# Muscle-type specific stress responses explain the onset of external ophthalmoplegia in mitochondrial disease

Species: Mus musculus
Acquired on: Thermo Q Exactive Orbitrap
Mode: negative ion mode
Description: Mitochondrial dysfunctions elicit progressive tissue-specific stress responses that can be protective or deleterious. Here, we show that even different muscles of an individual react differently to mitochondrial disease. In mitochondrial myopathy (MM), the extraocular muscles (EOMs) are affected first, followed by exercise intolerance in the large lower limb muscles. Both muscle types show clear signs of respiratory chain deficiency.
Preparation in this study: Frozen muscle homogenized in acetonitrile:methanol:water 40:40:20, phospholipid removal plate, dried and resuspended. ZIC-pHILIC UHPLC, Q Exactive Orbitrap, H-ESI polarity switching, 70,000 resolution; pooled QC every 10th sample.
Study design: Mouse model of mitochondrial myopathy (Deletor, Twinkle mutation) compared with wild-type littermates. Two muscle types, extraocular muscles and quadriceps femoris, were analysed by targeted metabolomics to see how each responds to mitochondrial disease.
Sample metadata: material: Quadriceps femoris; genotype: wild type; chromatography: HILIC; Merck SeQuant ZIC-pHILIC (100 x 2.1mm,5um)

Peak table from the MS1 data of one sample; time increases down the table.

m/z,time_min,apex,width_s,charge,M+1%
336.328,1.91,3.3e6,24,-,-
283.228,1.91,1.4e6,12,-,-
275.202,1.91,1.2e6,13,-,-
339.216,1.91,1.2e6,12,-,-
285.243,1.91,1.1e6,14,-,-
124.002,1.91,9.6e5,36,-,-
319.228,1.91,8.9e5,7,-,-
283.392,1.91,8.7e5,20,-,-
89.024,1.91,7.9e5,22,-,-
269.212,1.93,8.1e6,12,1,20
61.006,1.93,7.4e6,6,-,-
309.171,1.93,4.3e6,10,1,27
63.810,1.93,3.2e6,14,-,-
357.302,1.93,3.1e6,17,-,-
613.544,1.93,3.0e6,14,-,-
295.228,1.93,2.7e6,10,-,-
311.223,1.93,2.4e6,13,-,-
435.250,1.93,2.0e6,17,-,-
483.442,1.93,1.9e6,10,-,-
283.192,1.93,1.1e6,8,-,-
278.188,1.93,9.9e5,10,-,-
283.389,1.93,9.1e5,17,-,-
298.247,1.95,4.6e6,14,-,-
243.196,1.95,1.9e6,8,-,-
221.155,1.95,1.6e6,10,-,-
585.511,1.95,1.2e6,9,-,-
329.270,1.95,8.1e5,10,-,-
255.251,1.97,4.4e6,15,-,-
236.106,1.97,3.1e6,7,-,-
199.170,1.97,2.0e6,9,-,-
61.006,1.99,8.5e6,9,-,-
193.090,1.99,2.6e6,7,-,-
315.254,1.99,1.8e6,9,-,-
60.998,1.99,1.7e6,22,-,-
401.291,1.99,1.2e6,23,-,-
293.212,1.99,1.2e6,9,-,-
313.238,2.01,2.2e6,20,-,-
255.338,2.03,2.2e6,6,-,-
619.291,2.03,9.2e5,13,-,-
233.430,2.03,9.2e5,7,-,-
215.165,2.03,8.5e5,10,-,-
213.150,2.03,8.5e5,12,-,-
156.116,2.05,2.2e6,9,-,-
187.134,2.05,1.2e6,10,-,-
192.083,2.05,9.0e5,9,-,-
205.160,2.05,7.9e5,10,-,-
329.191,2.05,6.4e5,5,-,-
358.304,2.05,5.0e5,17,-,-
217.053,2.07,6.6e6,8,-,-
216.056,2.07,1.7e6,7,-,-
171.139,2.07,1.2e6,10,-,-
524.278,2.07,1.0e6,9,-,-
199.134,2.07,9.6e5,12,-,-
239.060,2.07,8.5e5,8,-,-
265.108,2.07,4.4e5,9,-,-
157.123,2.09,3.3e6,9,-,-
59.014,2.09,2.8e6,78,-,-
261.134,2.09,7.1e5,8,-,-
257.139,2.09,5.0e5,7,-,-
249.113,2.11,1.8e6,8,-,-
185.075,2.11,1.7e6,7,-,-
201.113,2.13,2.2e6,8,-,-
143.108,2.13,2.0e6,10,-,-
159.103,2.13,1.3e6,13,-,-
173.118,2.13,8.7e5,7,-,-
130.087,2.13,6.7e5,31,-,-
285.207,2.13,5.4e5,15,-,-
253.145,2.15,1.9e6,15,1,22
163.061,2.15,5.2e5,16,-,-
165.041,2.17,5.8e5,7,-,-
315.145,2.17,3.0e5,12,-,-
56.996,2.19,4.4e6,12,-,-
223.134,2.19,1.3e6,13,-,-
185.119,2.19,8.6e5,15,-,-
242.176,2.20,4.5e6,8,1,12
171.103,2.20,2.1e6,16,-,-
178.067,2.20,1.4e6,10,-,-
177.092,2.20,4.2e5,15,-,-
179.072,2.20,3.4e5,12,-,-
142.100,2.22,1.4e6,8,-,-
288.255,2.22,3.1e5,8,-,-
60.980,2.24,8.6e6,12,-,-
61.006,2.24,4.0e6,5,-,-
163.105,2.24,5.4e5,5,-,-
87.009,2.24,2.9e5,19,-,-
60.991,2.28,7.4e6,5,-,-
129.092,2.28,8.6e5,9,-,-
60.021,2.28,4.3e5,26,-,-
321.095,2.30,4.8e5,6,-,-
484.851,2.32,3.1e5,10,-,-
145.087,2.34,8.5e5,15,-,-
175.098,2.34,7.6e5,7,-,-
195.103,2.34,6.2e5,12,-,-
80.965,2.34,4.1e5,51,-,-
300.182,2.36,7.9e5,6,-,-
271.192,2.36,4.8e5,5,-,-
135.092,2.38,1.7e6,5,-,-
188.039,2.38,4.9e5,5,-,-
91.040,2.38,4.6e5,70,-,-
129.056,2.40,7.6e6,3,1,9
237.125,2.40,4.4e5,17,-,-
174.060,2.42,1.1e6,5,-,-
115.077,2.44,3.4e6,6,-,-
121.077,2.44,2.7e6,3,-,-
128.085,2.44,1.7e6,3,-,-
165.056,2.44,1.6e6,15,-,-
157.087,2.44,1.4e6,7,-,-
187.098,2.44,6.2e5,8,-,-
173.118,2.44,4.5e5,5,-,-
62.013,2.44,4.5e5,61,-,-
232.192,2.44,3.9e5,5,-,-
190.055,2.46,6.5e6,5,-,-
243.160,2.46,1.9e6,5,-,-
131.071,2.46,1.7e6,5,-,-
135.045,2.46,1.2e6,5,-,-
143.072,2.46,1.1e6,5,-,-
101.061,2.46,8.0e5,8,-,-
229.145,2.46,4.7e5,5,-,-
143.090,2.46,3.9e5,5,-,-
115.040,2.48,7.1e5,18,-,-
163.061,2.48,3.5e5,13,-,-
122.968,2.50,6.1e6,7,-,-
84.009,2.50,1.3e6,59,-,-
268.924,2.52,3.7e5,8,-,-
117.056,2.53,6.9e5,15,-,-
121.030,2.55,8.7e6,5,-,-
151.040,2.55,4.8e5,20,-,-
85.030,2.55,3.9e5,36,-,-
56.996,2.59,6.4e6,27,-,-
60.980,2.59,5.7e6,6,-,-
103.041,2.59,4.9e5,19,-,-
146.025,2.61,3.9e5,13,-,-
60.995,2.63,6.6e6,7,-,-
60.987,2.63,1.5e6,13,-,-
172.991,2.63,6.7e5,16,-,-
138.020,2.63,5.3e5,26,-,-
506.832,2.65,5.6e5,42,-,-
61.006,2.67,8.5e6,12,-,-
103.077,2.67,3.9e6,19,-,-
122.033,2.67,8.2e5,16,-,-
188.944,2.67,4.0e5,39,-,-
149.001,2.69,4.5e6,18,-,-
179.012,2.69,7.3e5,15,-,-
129.017,2.69,3.2e5,14,-,-
294.904,2.71,3.5e6,75,-,-
61.005,2.71,3.3e6,5,-,-
140.978,2.71,1.3e6,61,-,-
312.914,2.71,1.0e6,34,-,-
91.022,2.71,7.0e5,28,-,-
61.006,2.73,7.1e6,5,-,-
122.968,2.73,6.3e6,22,-,-
56.996,2.73,6.1e6,19,-,-
166.054,2.73,7.2e5,18,-,-
59.997,2.73,5.0e5,23,-,-
135.971,2.73,2.6e5,25,-,-
59.014,2.75,2.6e6,29,-,-
112.052,2.75,9.5e5,80,-,-
87.009,2.75,3.2e5,36,-,-
57.034,2.77,2.6e5,15,-,-
228.932,2.79,7.9e6,56,-,-
166.958,2.79,7.7e6,63,-,-
162.960,2.79,7.5e6,43,-,-
122.968,2.79,6.8e6,7,-,-
184.968,2.79,4.5e6,60,-,-
80.012,2.79,4.3e6,168,-,-
206.950,2.79,3.1e6,56,-,-
144.976,2.79,3.1e6,95,-,-
145.984,2.79,1.3e6,53,-,-
218.103,2.79,9.1e5,12,-,-
378.886,2.81,6.6e5,43,-,-
440.887,2.81,5.7e5,47,-,-
60.021,2.81,5.3e5,20,-,-
73.030,2.81,3.5e5,8,-,-
91.669,2.83,2.0e5,8,-,-
272.922,2.85,2.3e6,54,-,-
100.002,2.85,5.4e5,40,-,-
367.882,2.85,4.8e5,20,-,-
116.072,2.85,3.7e5,48,-,-
400.868,2.89,2.1e6,55,-,-
356.904,2.89,8.6e5,36,-,-
88.041,2.89,6.0e5,80,-,-
102.990,2.89,3.6e5,9,-,-
122.968,2.91,6.4e6,18,-,-
334.896,2.91,2.0e6,76,-,-
462.868,2.93,3.2e5,8,-,-
87.045,2.93,2.8e5,27,-,-
60.010,2.98,8.3e5,8,-,-
59.025,3.00,3.0e5,11,-,-
114.056,3.02,1.8e5,8,-,-
89.061,3.04,4.0e5,25,-,-
56.996,3.06,5.3e6,7,-,-
115.002,3.06,7.0e5,31,-,-
269.248,3.06,2.6e5,11,-,-
250.940,3.08,4.9e5,61,-,-
347.886,3.10,8.7e5,63,-,-
60.009,3.14,9.9e5,8,-,-
62.997,3.16,6.9e6,12,-,-
56.996,3.16,3.9e6,5,-,-
77.013,3.18,1.9e6,38,-,-
73.030,3.18,4.6e5,12,-,-
75.026,3.20,1.7e6,9,-,-
71.012,3.22,9.7e5,34,-,-
189.943,3.22,2.4e5,8,-,-
74.992,3.26,1.7e6,18,-,-
75.027,3.26,1.2e6,7,-,-
59.985,3.28,1.1e6,45,-,-
484.850,3.30,4.5e5,73,-,-
612.799,3.30,3.8e5,61,-,-
188.986,3.32,8.5e5,15,-,-
94.028,3.32,2.2e5,15,-,-
60.980,3.34,6.8e6,5,-,-
157.123,3.34,6.6e5,33,-,-
61.006,3.36,6.8e6,12,-,-
61.006,3.37,6.6e6,6,-,-
367.882,3.37,6.2e5,19,-,-
59.025,3.37,2.5e5,21,-,-
115.077,3.37,2.1e5,9,-,-
156.013,3.39,2.1e5,15,-,-
59.014,3.41,2.9e6,16,-,-
239.060,3.43,3.0e5,35,-,-
163.061,3.43,2.5e5,33,-,-
176.976,3.45,3.1e5,27,-,-
165.041,3.47,4.9e5,15,-,-
189.943,3.47,2.9e5,5,-,-
121.041,3.49,4.9e6,25,-,-
440.861,3.49,6.2e5,71,-,-
76.013,3.49,2.8e5,9,-,-
75.011,3.53,1.8e6,23,-,-
103.015,3.53,1.9e5,14,-,-
61.006,3.55,7.9e6,7,-,-
75.026,3.55,1.2e6,7,-,-
94.981,3.55,4.2e5,42,-,-
336.895,3.55,2.2e5,6,-,-
76.012,3.57,3.8e6,7,-,-
80.965,3.57,4.1e5,63,-,-
117.020,3.59,2.5e5,8,-,-
61.006,3.61,7.4e6,13,-,-
61.005,3.61,2.4e6,6,-,-
143.108,3.65,4.0e5,27,-,-
59.014,3.67,2.9e6,12,-,-
185.075,3.69,9.1e5,6,-,-
135.971,3.69,8.8e5,13,-,-
91.022,3.69,8.0e5,18,-,-
178.067,3.71,4.4e6,5,-,-
237.125,3.71,2.1e6,6,-,-
131.071,3.71,1.9e6,6,-,-
157.087,3.71,8.9e5,5,-,-
171.103,3.71,4.6e5,6,-,-
241.073,3.71,3.9e5,7,-,-
129.056,3.73,5.0e6,5,-,-
115.040,3.73,3.7e6,5,-,-
135.045,3.73,3.3e6,5,-,-
243.160,3.73,2.8e6,3,-,-
133.087,3.73,2.8e6,5,-,-
125.036,3.73,2.7e6,5,-,-
186.114,3.73,2.4e6,3,-,-
227.140,3.73,2.0e6,5,-,-
122.038,3.73,2.0e6,3,-,-
134.047,3.73,1.9e6,6,-,-
101.061,3.73,1.6e6,5,-,-
176.039,3.73,1.6e6,3,-,-
143.071,3.73,1.6e6,5,-,-
160.044,3.73,1.6e6,5,-,-
99.009,3.73,1.5e6,5,-,-
128.084,3.73,1.4e6,5,-,-
87.045,3.73,1.2e6,6,-,-
135.092,3.73,1.1e6,5,-,-
131.035,3.73,1.0e6,3,-,-
129.019,3.73,8.9e5,6,-,-
93.035,3.73,8.9e5,6,-,-
236.093,3.73,8.9e5,5,-,-
87.009,3.73,7.7e5,6,-,-
175.072,3.73,7.1e5,5,-,-
217.119,3.73,6.5e5,5,-,-
145.087,3.73,6.3e5,5,-,-
60.991,3.74,7.1e6,5,-,-
61.006,3.74,6.4e6,12,-,-
85.030,3.74,8.1e5,7,-,-
67.030,3.76,5.7e6,5,-,-
137.036,3.80,1.1e6,7,-,-
192.034,3.80,6.9e5,8,-,-
114.069,3.80,4.6e5,8,-,-
56.996,3.84,4.5e6,17,-,-
206.950,3.84,2.1e6,92,-,-
334.897,3.84,1.5e6,73,-,-
506.832,3.84,5.6e5,22,-,-
378.886,3.84,3.9e5,8,-,-
188.935,3.86,3.1e5,8,-,-
228.932,3.88,5.7e6,80,-,-
197.059,3.88,3.0e5,9,-,-
103.077,3.88,2.6e5,18,-,-
284.268,3.88,2.1e5,7,-,-
144.976,3.90,2.5e6,101,-,-
294.904,3.92,2.6e6,71,-,-
162.023,3.92,1.1e6,9,-,-
484.850,3.92,3.8e5,39,-,-
59.014,3.94,2.4e6,23,-,-
103.041,3.96,3.0e6,9,-,-
115.040,3.96,1.4e6,8,-,-
100.002,3.96,5.2e5,21,-,-
116.072,3.96,3.4e5,16,-,-
189.943,3.96,3.2e5,30,-,-
73.030,3.96,3.0e5,29,-,-
61.005,4.04,8.6e6,6,-,-
162.960,4.04,4.3e6,94,-,-
121.030,4.04,3.1e6,26,-,-
272.922,4.04,1.6e6,87,-,-
188.935,4.04,3.3e5,9,-,-
122.968,4.06,5.0e6,22,-,-
612.799,4.06,3.6e5,14,-,-
213.079,4.06,2.4e5,9,-,-
56.996,4.08,4.4e6,16,-,-
60.990,4.08,2.2e6,7,-,-
204.067,4.08,3.0e5,9,-,-
400.868,4.10,1.5e6,37,-,-
347.886,4.10,6.5e5,14,-,-
237.125,4.10,4.0e5,22,-,-
356.904,4.11,6.5e5,36,-,-
188.944,4.11,2.7e5,9,-,-
111.020,4.15,4.2e5,13,-,-
399.100,4.15,4.0e5,15,-,-
87.009,4.17,7.8e6,5,-,-
178.041,4.17,3.9e5,16,-,-
60.998,4.21,1.6e6,12,-,-
61.005,4.23,8.3e6,6,-,-
133.051,4.23,4.0e5,13,-,-
59.014,4.25,3.0e6,29,-,-
212.002,4.27,1.7e6,12,-,-
160.062,4.27,2.6e5,11,-,-
191.020,4.27,2.3e5,9,-,-
145.054,4.29,3.2e5,6,-,-
132.013,4.31,2.9e5,11,-,-
218.104,4.33,5.9e6,15,1,13
262.067,4.33,3.5e5,11,-,-
240.085,4.35,7.6e5,13,-,-
60.007,4.35,4.5e5,52,-,-
440.886,4.35,3.8e5,26,-,-
194.049,4.35,3.2e5,11,-,-
61.006,4.37,8.0e6,5,-,-
57.976,4.37,6.3e5,12,-,-
60.980,4.39,8.6e6,6,-,-
127.040,4.39,4.0e5,16,-,-
111.020,4.41,4.7e5,8,-,-
188.944,4.41,2.8e5,11,-,-
60.981,4.43,8.3e6,9,-,-
73.030,4.43,5.3e5,23,-,-
101.061,4.45,3.6e5,27,-,-
114.056,4.45,2.6e5,8,-,-
130.051,4.47,7.2e5,18,-,-
61.005,4.51,5.2e6,5,-,-
367.882,4.52,4.7e5,11,-,-
189.943,4.52,3.0e5,16,-,-
56.996,4.54,3.7e6,7,-,-
266.090,4.58,3.7e5,6,-,-
110.976,4.60,1.2e6,14,-,-
61.005,4.62,6.5e6,7,-,-
60.988,4.62,1.7e6,12,-,-
62.013,4.64,4.4e5,68,-,-
129.019,4.68,4.5e5,18,-,-
59.025,4.72,1.9e5,9,-,-
166.018,4.78,8.0e5,16,-,-
56.996,4.80,4.1e6,12,-,-
135.971,4.80,3.3e5,23,-,-
116.072,4.80,2.1e5,16,-,-
378.886,4.84,4.1e5,11,-,-
506.832,4.84,3.2e5,33,-,-
163.061,4.84,3.1e5,69,-,-
60.011,4.86,3.7e5,13,-,-
134.047,4.92,1.1e6,15,-,-
166.957,4.94,4.0e6,63,-,-
89.022,4.95,1.5e6,11,-,-
117.020,4.95,2.0e5,8,-,-
103.041,4.97,1.9e6,34,-,-
60.942,4.97,8.1e5,25,-,-
56.996,5.03,4.3e6,71,-,-
101.061,5.03,5.0e5,29,-,-
143.108,5.03,2.3e5,10,-,-
112.052,5.05,5.2e6,5,-,-
80.965,5.07,4.3e5,23,-,-
89.047,5.13,2.6e6,12,-,-
89.002,5.13,2.0e6,10,-,-
89.022,5.15,3.5e6,16,-,-
61.006,5.17,7.9e6,10,-,-
168.067,5.19,3.3e5,9,-,-
289.141,5.23,1.2e6,19,-,-
160.062,5.25,1.6e6,33,-,-
196.029,5.25,1.1e6,26,-,-
89.047,5.27,4.8e6,16,-,-
178.018,5.30,2.8e5,7,-,-
89.001,5.36,2.1e6,6,-,-
89.015,5.36,9.5e5,7,-,-
62.997,5.38,7.3e6,10,-,-
61.006,5.40,6.7e6,19,-,-
60.981,5.40,3.0e6,6,-,-
181.051,5.40,2.1e6,21,-,-
89.115,5.44,5.4e5,15,-,-
248.054,5.44,5.1e5,7,-,-
204.064,5.46,5.5e5,14,-,-
237.125,5.46,4.4e5,27,-,-
89.046,5.48,4.9e6,7,-,-
